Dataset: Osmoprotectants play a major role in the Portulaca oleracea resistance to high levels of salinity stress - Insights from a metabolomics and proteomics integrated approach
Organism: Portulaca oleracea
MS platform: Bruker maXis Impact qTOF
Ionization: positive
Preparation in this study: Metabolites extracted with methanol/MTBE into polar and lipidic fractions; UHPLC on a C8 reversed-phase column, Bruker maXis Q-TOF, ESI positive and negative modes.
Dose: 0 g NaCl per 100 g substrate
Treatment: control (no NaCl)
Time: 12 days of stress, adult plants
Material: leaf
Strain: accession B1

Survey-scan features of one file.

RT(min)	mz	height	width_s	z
0.97	361.136	1.1e3	6	-
0.97	432.114	1.0e3	3	-
0.97	331.128	1.0e3	3	-
0.97	477.171	9.4e2	2	-
0.97	1152.320	9.4e2	3	-
0.97	407.093	9.3e2	3	-
0.97	739.322	8.0e2	3	-
0.98	385.130	1.8e3	4	-
0.98	488.285	1.8e3	3	-
0.98	387.144	1.7e3	2	-
0.98	362.100	1.7e3	2	-
0.98	409.095	1.6e3	2	-
0.98	353.115	1.5e3	2	-
0.98	363.104	1.5e3	2	-
0.98	289.090	1.5e3	4	-
0.98	457.150	1.3e3	3	-
0.98	538.217	1.2e3	3	-
0.98	438.380	1.0e3	5	-
0.98	547.338	8.4e2	3	-
0.98	858.996	1.9e3	5	2
0.98	531.350	1.8e3	4	-
0.98	322.915	1.7e3	12	-
0.98	858.745	1.7e3	5	2
0.98	365.157	1.4e3	3	-
0.98	371.227	1.4e3	8	-
0.98	388.254	1.4e3	20	-
0.98	381.132	1.2e3	2	-
0.98	387.200	1.1e3	3	-
0.98	363.156	1.0e3	3	-
0.98	525.301	1.0e3	3	-
0.98	330.159	9.5e2	3	-
0.99	393.189	1.8e3	3	-
0.99	405.163	1.7e3	3	-
0.99	529.334	1.7e3	3	-
0.99	383.168	1.6e3	4	-
0.99	401.178	1.3e3	3	-
0.99	391.151	1.3e3	3	-
0.99	510.268	1.2e3	3	-
1.00	420.222	1.9e3	3	-
1.00	364.208	1.9e3	3	-
1.00	323.090	1.9e3	3	-
1.00	307.115	1.6e3	2	-
1.00	524.202	1.3e3	4	-
1.00	306.204	1.2e3	3	-
1.00	395.204	1.0e3	5	-
1.00	294.207	9.1e2	5	-
1.00	309.073	8.4e2	3	-
1.01	342.226	1.8e3	4	-
1.01	308.220	1.2e3	4	-
1.01	327.138	1.1e3	6	-
1.01	385.183	1.1e3	3	-
1.01	419.182	8.6e2	3	-
1.02	285.130	1.7e3	4	-
1.02	471.218	1.0e3	3	-
1.02	777.400	1.0e3	3	-
1.02	526.431	8.8e2	13	-
1.02	664.469	8.3e2	6	-
1.03	739.537	8.2e2	6	-
1.03	809.577	8.7e2	23	-
1.04	907.558	1.2e3	4	-
1.04	291.268	1.0e3	2	-
1.05	720.189	8.4e2	8	-
1.06	1040.580	1.2e3	4	-
1.06	524.865	9.9e2	12	-
1.06	360.322	8.2e2	9	-
1.06	309.169	8.2e2	6	-
1.06	299.258	8.0e2	6	-
1.07	906.557	1.3e3	5	-
1.08	486.306	1.0e3	51	-
1.08	372.887	9.1e2	5	-
1.08	397.269	8.4e2	8	-
1.08	343.132	9.2e2	2	-
1.08	309.205	8.2e2	9	-
1.10	291.195	1.8e3	6	-
1.10	367.115	1.5e3	4	-
1.10	295.190	9.1e2	5	-
1.10	377.326	8.4e2	5	-
1.11	839.100	9.8e2	5	-
1.11	415.212	9.6e2	3	-
1.11	297.111	9.3e2	7	-
1.12	353.098	1.7e3	2	-
1.13	904.526	1.6e3	4	1
1.13	353.081	1.5e3	4	-
1.13	925.475	8.8e2	3	-
1.13	1076.899	1.6e3	5	3
1.13	909.481	1.5e3	4	1
1.13	699.356	1.2e3	3	-
1.13	920.521	1.1e3	4	-
1.13	297.242	1.1e3	31	-
1.14	907.466	1.2e3	4	-
1.15	371.164	1.9e3	4	-
1.15	1082.571	1.5e3	6	3
1.15	810.079	1.1e3	2	-
1.15	902.511	9.8e2	4	-
1.15	317.208	9.5e2	4	-
1.16	1276.378	1.7e3	6	-
1.16	957.785	1.4e3	7	-
1.16	1276.712	1.4e3	9	-
1.16	1083.577	1.3e3	6	-
1.16	939.492	1.2e3	4	-
1.16	957.535	9.6e2	8	-
1.16	453.301	8.8e2	3	-
1.17	340.283	1.7e3	4	-
1.17	349.181	1.7e3	4	-
1.17	756.450	1.1e3	3	-
1.17	371.228	1.1e3	9	-
1.17	347.126	1.0e3	3	-
1.17	681.163	9.2e2	12	-
1.17	293.284	9.1e2	18	-
1.17	424.896	9.1e2	34	-
1.17	308.194	8.4e2	14	-
1.18	301.107	1.8e3	4	-
1.18	343.295	9.7e2	3	-
1.18	315.193	9.3e2	4	-
1.18	1276.044	1.6e3	6	1
1.18	468.389	1.0e3	46	-
1.18	299.162	1.0e3	5	-
1.18	325.201	1.0e3	9	-
1.18	720.189	8.8e2	5	-
1.18	778.232	8.4e2	6	-
1.18	896.643	8.2e2	3	-
1.19	779.396	1.4e3	3	-
1.20	619.435	2.1e3	6	-
1.20	765.422	1.0e3	2	-
1.21	618.428	1.6e3	10	-
1.21	1044.084	9.0e2	5	-
1.22	532.348	1.6e3	3	-
1.22	347.219	1.6e3	3	-
1.22	1364.089	1.5e3	4	-
1.22	1018.310	1.3e3	5	-
1.22	1368.763	1.3e3	3	3
1.22	815.049	1.1e3	4	-
1.23	1363.420	1.5e3	5	1
1.23	1019.313	1.4e3	5	-
1.23	518.324	1.4e3	6	-
1.23	1022.818	1.4e3	6	2
1.23	1363.755	1.3e3	7	-
1.23	330.337	1.2e3	3	-
1.23	327.078	8.8e2	11	-
1.23	1018.561	1.8e3	4	2
1.23	471.795	8.6e2	19	-
1.23	325.237	8.4e2	3	-
1.23	356.354	8.2e2	3	-
1.24	1023.069	2.0e3	6	2
1.24	295.226	1.3e3	6	-
1.25	615.405	1.6e3	15	-
1.25	674.461	1.3e3	5	-
1.25	1386.111	1.1e3	8	-
1.25	623.455	8.8e2	4	-
1.26	1385.777	1.2e3	7	-
1.26	765.432	1.0e3	3	-
1.26	675.467	9.2e2	3	-
1.27	383.258	1.5e3	3	-
1.27	728.452	9.7e2	4	-
1.28	599.410	2.1e3	15	-
1.28	1039.584	1.6e3	6	2
1.28	349.235	1.5e3	2	-
1.28	749.443	1.4e3	5	1
1.28	744.489	1.1e3	3	-
1.28	620.439	1.1e3	7	-
1.28	632.408	1.0e3	12	-
1.28	1386.444	9.4e2	7	-
1.28	897.140	1.2e3	4	-
1.28	452.395	8.9e2	6	-
1.28	355.284	8.8e2	4	-
1.29	310.913	1.7e3	50	-
1.29	774.496	1.6e3	8	1
1.29	539.320	1.4e3	3	-
1.29	1222.992	1.1e3	21	-
1.29	633.413	1.0e3	10	-
1.30	322.915	8.8e2	3	-
1.30	812.508	8.0e2	3	-
1.31	1039.833	1.4e3	11	2
1.32	681.495	9.2e2	7	-
1.32	700.511	8.4e2	3	-
1.33	362.926	1.4e3	41	-
1.33	331.217	1.6e3	4	-
1.33	520.339	1.3e3	8	-
1.33	778.568	8.0e2	4	-
1.34	712.463	1.2e3	5	-
1.35	725.564	1.2e3	64	-
1.35	324.153	9.6e2	10	-
1.35	345.138	8.5e2	7	-
1.35	720.190	8.2e2	6	-
1.36	358.368	1.5e3	4	-
1.36	576.376	1.0e3	5	-
1.37	327.008	1.6e3	3	-
1.37	336.327	9.8e2	2	-
1.37	704.450	8.2e2	4	-
1.38	313.367	1.8e3	4	-
1.38	986.605	1.5e3	5	1
1.38	840.546	1.1e3	5	-
1.38	473.829	1.0e3	46	-
1.38	991.559	1.0e3	5	-
1.38	415.272	8.4e2	12	-
1.38	726.568	8.2e2	2	-
1.38	640.385	1.2e3	13	-
1.38	305.247	9.4e2	7	-
1.38	433.331	8.9e2	8	-
1.38	474.344	8.6e2	3	-
1.38	301.214	8.4e2	3	-
1.39	356.909	1.5e3	56	-
1.39	731.434	1.3e3	4	-
1.39	732.440	1.1e3	2	-
1.39	730.466	1.1e3	5	-
1.39	759.411	9.9e2	3	-
1.39	925.663	9.6e2	6	-
1.39	490.861	8.5e2	9	-
1.40	375.269	1.6e3	6	-
1.40	299.257	1.2e3	22	-
1.40	814.523	9.8e2	3	-
1.41	496.340	1.7e3	4	-
1.41	522.356	1.6e3	8	-
1.41	1111.120	9.6e2	4	-
1.41	300.895	9.4e2	19	-
1.41	662.149	8.3e2	3	-
1.42	738.479	1.2e3	5	-
1.42	293.283	9.7e2	6	-
1.42	975.565	9.3e2	4	-
1.42	681.492	8.8e2	4	-
1.43	393.287	1.3e3	4	-
1.43	567.419	1.2e3	6	-
1.43	1333.542	1.0e3	6	-
1.43	1333.341	1.2e3	7	-
1.43	1111.618	9.1e2	3	-
1.43	778.233	8.3e2	9	-
1.44	322.916	1.2e3	16	-
1.44	1332.941	1.0e3	6	1
1.44	616.409	9.9e2	18	-
1.44	331.923	9.8e2	39	-
1.44	486.305	8.9e2	21	-
1.44	497.288	8.5e2	3	-
1.45	784.476	2.0e3	5	1
1.45	748.477	1.5e3	5	-
1.45	1333.140	1.1e3	8	-
1.45	461.363	1.1e3	14	-
1.45	431.241	8.7e2	24	-
1.45	838.599	8.6e2	9	-
1.46	284.957	1.8e3	54	-
1.46	1333.745	1.0e3	8	-
1.47	481.314	1.9e3	4	-
1.47	968.594	1.2e3	3	1
1.48	826.524	1.4e3	5	-
1.48	512.416	8.0e2	14	-
1.48	827.494	1.6e3	6	1
1.48	822.537	1.5e3	6	1
1.49	790.524	1.2e3	5	-
1.49	797.578	1.0e3	2	-
1.49	831.716	9.0e2	6	-
1.49	369.383	8.5e2	4	-
1.49	359.316	8.5e2	6	-
1.49	831.588	8.2e2	4	-
1.50	337.308	1.4e3	3	-
1.50	680.486	1.2e3	5	-
1.50	816.537	1.1e3	4	-
1.50	678.470	1.1e3	9	-
1.50	791.527	1.1e3	2	-
1.51	570.458	1.0e3	5	-
1.51	371.226	8.8e2	3	-
1.51	1012.722	8.7e2	10	-
1.51	693.494	8.5e2	3	-
1.52	526.432	1.2e3	13	-
1.52	438.379	1.1e3	38	-
1.53	845.482	1.5e3	6	1
1.53	745.451	1.1e3	3	-
1.53	680.481	1.0e3	7	-
1.53	360.322	8.4e2	17	-
1.53	743.436	2.0e3	5	-
1.53	810.527	1.1e3	4	-
1.53	345.134	9.6e2	8	-
1.54	377.327	1.2e3	14	-
1.55	482.406	1.2e3	28	-
1.55	816.927	8.4e2	2	-
1.56	654.332	8.2e2	5	-
1.57	773.520	1.5e3	6	-
1.57	752.038	8.1e2	17	-
1.58	809.571	1.5e3	6	-
1.58	681.492	1.1e3	16	-
1.58	838.599	9.8e2	10	-
1.59	828.538	1.9e3	4	-
1.59	808.554	1.1e3	10	-
1.59	955.185	9.9e2	4	-
1.59	774.523	8.0e2	3	-
1.59	430.913	8.0e2	3	-
1.61	331.285	1.1e3	7	-
1.62	313.274	1.8e3	5	-
1.62	397.272	9.7e2	15	-
1.62	524.369	9.6e2	4	-
1.62	758.886	8.8e2	8	-
1.63	831.520	1.7e3	5	1
1.63	369.240	1.2e3	6	-
1.63	827.483	1.0e3	4	-
1.63	320.235	9.6e2	4	-
1.63	345.135	8.3e2	4	-
1.63	452.394	1.2e3	7	-
1.63	315.255	8.7e2	4	-
1.63	306.894	8.2e2	4	-
1.64	379.282	1.2e3	5	-
1.64	790.521	9.8e2	4	-
1.65	357.300	9.0e2	7	-
1.65	491.353	8.5e2	7	-
1.66	826.565	1.0e3	13	-
1.66	736.489	9.3e2	2	-
1.67	815.525	1.2e3	12	1
1.67	627.460	1.1e3	3	-
1.67	827.470	1.0e3	3	-
1.67	700.842	9.0e2	9	-
1.68	789.515	1.4e3	6	-
1.68	424.283	1.1e3	6	-
1.68	299.160	8.6e2	4	-
1.68	604.835	1.0e3	29	-
1.68	549.408	8.0e2	5	-
1.69	1222.992	1.5e3	7	-
1.69	739.538	8.4e2	13	-
1.69	371.228	8.0e2	6	-
1.70	520.356	1.3e3	6	-
1.70	297.878	1.2e3	54	-
1.71	722.513	8.6e2	6	-
1.73	624.410	1.3e3	8	-
1.73	315.156	1.1e3	3	-
1.73	810.080	8.1e2	7	-
1.73	345.134	1.0e3	4	-
1.73	896.641	8.4e2	7	-
1.73	442.301	8.3e2	3	-
1.74	585.423	1.1e3	12	-
1.74	788.508	9.8e2	5	-
1.74	453.344	8.8e2	4	-
1.74	778.567	8.3e2	4	-
1.75	830.555	1.5e3	5	-
1.76	855.621	8.4e2	8	-
1.77	322.914	9.4e2	10	-
1.78	587.358	1.3e3	55	-
1.78	330.175	9.4e2	13	-
1.78	838.600	9.1e2	24	-
1.78	468.390	8.0e2	6	-
1.78	738.508	1.6e3	4	-
1.78	585.423	1.1e3	12	-
1.78	440.871	9.2e2	8	-
1.78	778.233	8.4e2	12	-
1.79	486.307	9.4e2	10	-
1.80	726.568	8.4e2	7	-
1.81	406.330	8.7e2	12	-
1.82	788.543	1.0e3	6	-
1.82	371.229	9.8e2	5	-
1.82	808.557	9.7e2	7	-
1.83	809.573	1.6e3	11	-
1.83	813.512	1.3e3	10	1
1.83	308.193	8.8e2	9	-
1.83	954.684	8.5e2	5	-
1.83	817.546	8.0e2	3	-
1.83	814.557	1.4e3	10	1
1.84	368.426	1.9e3	5	-
1.84	353.266	1.2e3	9	-
1.84	379.319	1.0e3	3	-
1.84	315.156	9.7e2	13	-
1.84	925.663	8.8e2	5	-
1.84	437.187	8.1e2	5	-
1.86	304.896	1.5e3	58	-
1.87	341.305	1.6e3	7	-
1.87	301.212	1.2e3	7	-
1.87	360.322	1.1e3	4	-
1.87	299.259	8.0e2	5	-
1.88	359.316	1.8e3	6	-
1.88	397.272	1.5e3	10	-
1.88	520.354	1.3e3	3	-
1.89	293.284	1.4e3	5	-
1.89	604.834	1.0e3	8	-
1.89	351.325	8.3e2	5	-
1.90	300.897	8.7e2	6	-
1.90	332.292	8.3e2	5	-
1.91	432.332	1.1e3	5	-
1.92	445.368	1.1e3	7	-
1.92	490.860	8.2e2	7	-
1.92	306.894	8.0e2	12	-
1.92	845.501	1.4e3	6	1
1.92	700.842	1.1e3	6	-
1.93	896.642	9.3e2	6	-
1.93	722.514	8.2e2	8	-
1.94	840.547	1.3e3	7	-
1.94	468.389	8.2e2	7	-
1.94	959.966	8.1e2	5	-
1.95	816.578	1.2e3	11	-
1.95	424.896	1.0e3	23	-
1.95	372.884	8.0e2	5	-
1.96	1222.993	8.8e2	30	-
1.97	790.524	1.4e3	5	1
1.97	815.529	8.8e2	7	-
1.97	751.536	8.7e2	4	-
1.98	336.327	1.4e3	5	-
1.98	331.923	1.0e3	7	-
2.01	839.494	1.2e3	6	-
2.01	441.372	1.0e3	4	-
2.02	470.333	1.3e3	75	-
2.02	681.494	8.8e2	31	-
2.02	325.310	1.6e3	5	-
2.02	861.476	1.0e3	9	-
2.03	803.542	9.8e2	3	1
2.03	720.189	8.8e2	10	-
2.03	766.471	8.4e2	3	-
2.04	967.581	1.8e3	7	1
